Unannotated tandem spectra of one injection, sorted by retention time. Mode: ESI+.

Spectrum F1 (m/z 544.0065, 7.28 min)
{89.058, 0.16};{133.085, 0.21};{177.111, 0.12};{210.119, 0.11};{221.137, 0.08};{322.241, 0.11};{507.281, 0.08};{542.001, 0.16};{542.326, 0.15};{544.004, 1.00}

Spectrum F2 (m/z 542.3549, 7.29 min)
{89.059, 0.70};{133.088, 1.00};{144.076, 0.61};{149.096, 0.46};{155.100, 0.42};{177.113, 0.85};{210.114, 0.94};{254.138, 0.64};{377.218, 0.46};{542.353, 0.60}

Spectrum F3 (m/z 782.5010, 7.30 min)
{89.060, 0.02};{133.085, 0.05};{177.115, 0.02};{221.136, 0.02};{772.007, 0.04};{779.490, 0.03};{779.542, 0.03};{780.025, 0.34};{780.523, 0.36};{782.500, 1.00}

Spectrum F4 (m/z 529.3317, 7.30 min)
{89.059, 0.08};{133.084, 0.11};{166.088, 0.06};{177.113, 0.05};{221.138, 0.07};{526.319, 0.06};{526.842, 0.06};{527.409, 0.05};{527.670, 0.07};{529.330, 1.00}

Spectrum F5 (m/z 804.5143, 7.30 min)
{89.060, 0.03};{117.087, 0.03};{133.087, 0.03};{177.107, 0.03};{184.073, 0.03};{801.572, 0.03};{802.039, 0.25};{802.536, 0.27};{802.630, 0.03};{804.515, 1.00}

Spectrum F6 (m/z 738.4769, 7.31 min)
{89.058, 0.06};{133.085, 0.03};{177.107, 0.04};{221.138, 0.03};{727.489, 0.02};{735.466, 0.08};{735.512, 0.04};{735.994, 0.33};{736.494, 0.26};{738.472, 1.00}

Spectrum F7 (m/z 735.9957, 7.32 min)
{124.080, 0.11};{177.114, 0.15};{221.139, 0.14};{727.481, 0.09};{727.986, 0.11};{733.457, 0.19};{733.514, 0.33};{734.018, 0.12};{734.460, 0.14};{735.996, 1.00}

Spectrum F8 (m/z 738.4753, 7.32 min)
{89.059, 0.02};{133.084, 0.03};{177.111, 0.02};{265.164, 0.02};{727.487, 0.04};{727.982, 0.03};{735.476, 0.07};{735.998, 0.31};{736.497, 0.26};{738.475, 1.00}

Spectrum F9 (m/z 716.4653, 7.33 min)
{89.058, 0.04};{133.086, 0.05};{177.111, 0.05};{199.123, 0.02};{221.138, 0.02};{243.149, 0.03};{705.982, 0.04};{713.984, 0.21};{714.488, 0.19};{716.459, 1.00}

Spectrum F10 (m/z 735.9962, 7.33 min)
{89.060, 0.14};{133.084, 0.13};{177.113, 0.15};{727.984, 0.14};{728.489, 0.10};{733.460, 0.23};{733.520, 0.30};{734.013, 0.17};{734.449, 0.11};{735.995, 1.00}

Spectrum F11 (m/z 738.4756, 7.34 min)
{89.058, 0.03};{133.085, 0.04};{166.088, 0.03};{727.481, 0.03};{727.998, 0.02};{735.466, 0.09};{735.526, 0.02};{735.995, 0.22};{736.493, 0.20};{738.474, 1.00}

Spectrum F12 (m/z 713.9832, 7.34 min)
{89.059, 0.23};{133.087, 0.16};{177.112, 0.11};{265.166, 0.10};{705.471, 0.12};{706.475, 0.10};{711.456, 0.09};{711.512, 0.17};{712.010, 0.13};{713.980, 1.00}

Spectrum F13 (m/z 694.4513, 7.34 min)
{89.059, 0.05};{133.085, 0.07};{177.112, 0.03};{221.137, 0.02};{265.167, 0.04};{683.461, 0.04};{691.439, 0.03};{691.969, 0.25};{692.470, 0.24};{694.448, 1.00}

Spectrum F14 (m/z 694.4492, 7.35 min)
{89.059, 0.05};{133.086, 0.04};{177.111, 0.06};{221.138, 0.03};{683.459, 0.05};{683.961, 0.03};{691.442, 0.03};{691.970, 0.31};{692.473, 0.22};{694.448, 1.00}

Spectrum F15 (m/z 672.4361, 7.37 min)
{89.058, 0.03};{133.085, 0.05};{177.112, 0.05};{221.141, 0.02};{243.149, 0.02};{661.445, 0.04};{661.946, 0.04};{669.956, 0.25};{670.461, 0.21};{672.433, 1.00}

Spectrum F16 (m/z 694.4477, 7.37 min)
{89.059, 0.03};{133.085, 0.07};{177.111, 0.04};{683.461, 0.03};{683.962, 0.03};{684.462, 0.02};{691.429, 0.02};{691.967, 0.25};{692.470, 0.18};{694.447, 1.00}

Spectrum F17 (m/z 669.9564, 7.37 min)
{89.060, 0.20};{133.087, 0.22};{177.111, 0.15};{184.074, 0.19};{661.449, 0.22};{661.948, 0.22};{667.433, 0.16};{667.483, 0.13};{667.981, 0.14};{669.956, 1.00}

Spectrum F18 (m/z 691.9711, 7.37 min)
{89.060, 0.24};{133.084, 0.24};{155.100, 0.10};{177.110, 0.17};{683.457, 0.18};{683.959, 0.21};{684.460, 0.10};{689.483, 0.16};{690.424, 0.22};{691.970, 1.00}

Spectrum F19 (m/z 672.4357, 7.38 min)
{89.059, 0.03};{133.085, 0.03};{177.114, 0.03};{221.138, 0.02};{243.153, 0.02};{661.445, 0.03};{661.942, 0.04};{669.959, 0.23};{670.461, 0.22};{672.435, 1.00}

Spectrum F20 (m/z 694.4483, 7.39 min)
{89.058, 0.03};{133.085, 0.05};{177.110, 0.04};{221.138, 0.03};{683.959, 0.05};{691.438, 0.03};{691.498, 0.03};{691.973, 0.25};{692.472, 0.21};{694.448, 1.00}

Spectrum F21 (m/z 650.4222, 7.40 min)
{89.059, 0.03};{133.085, 0.04};{177.112, 0.05};{221.135, 0.03};{639.428, 0.06};{639.932, 0.04};{640.433, 0.03};{647.945, 0.23};{648.445, 0.18};{650.422, 1.00}

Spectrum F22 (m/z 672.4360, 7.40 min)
{89.061, 0.05};{133.086, 0.07};{177.113, 0.03};{254.142, 0.02};{298.168, 0.02};{661.444, 0.04};{661.942, 0.02};{669.957, 0.22};{670.459, 0.17};{672.434, 1.00}

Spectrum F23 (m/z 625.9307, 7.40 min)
{89.059, 0.14};{133.085, 0.12};{540.001, 0.07};{541.008, 0.09};{617.416, 0.16};{617.923, 0.09};{622.027, 0.54};{623.030, 1.00};{624.034, 0.18};{625.932, 0.42}

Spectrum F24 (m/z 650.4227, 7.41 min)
{89.059, 0.07};{133.087, 0.05};{177.111, 0.05};{639.426, 0.06};{639.934, 0.04};{640.440, 0.02};{647.419, 0.03};{647.946, 0.16};{648.442, 0.15};{650.420, 1.00}

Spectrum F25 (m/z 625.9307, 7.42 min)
{133.082, 0.10};{245.936, 0.09};{265.165, 0.10};{540.004, 0.10};{617.415, 0.13};{617.922, 0.10};{622.027, 0.42};{623.032, 1.00};{624.036, 0.23};{625.934, 0.32}

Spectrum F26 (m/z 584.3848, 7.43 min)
{89.058, 0.06};{133.086, 0.07};{155.099, 0.04};{177.110, 0.08};{221.138, 0.06};{254.138, 0.04};{573.392, 0.09};{581.902, 0.11};{582.403, 0.08};{584.382, 1.00}

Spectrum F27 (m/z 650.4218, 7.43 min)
{89.059, 0.04};{133.086, 0.03};{166.087, 0.02};{199.123, 0.02};{639.429, 0.05};{639.932, 0.07};{647.422, 0.04};{647.945, 0.24};{648.448, 0.18};{650.422, 1.00}

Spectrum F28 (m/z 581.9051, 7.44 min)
{89.059, 0.45};{133.085, 0.25};{177.111, 0.24};{221.139, 0.23};{232.128, 0.11};{254.145, 0.14};{573.387, 0.32};{573.892, 0.30};{580.344, 0.09};{581.904, 1.00}

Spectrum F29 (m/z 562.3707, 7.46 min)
{89.059, 0.06};{133.085, 0.09};{177.111, 0.04};{221.138, 0.04};{551.379, 0.04};{551.880, 0.05};{559.364, 0.03};{559.890, 0.04};{560.397, 0.05};{562.369, 1.00}

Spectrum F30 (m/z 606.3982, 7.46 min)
{89.060, 0.05};{133.084, 0.06};{177.113, 0.05};{276.155, 0.03};{595.403, 0.03};{595.908, 0.04};{603.411, 0.03};{603.918, 0.10};{604.421, 0.10};{606.396, 1.00}
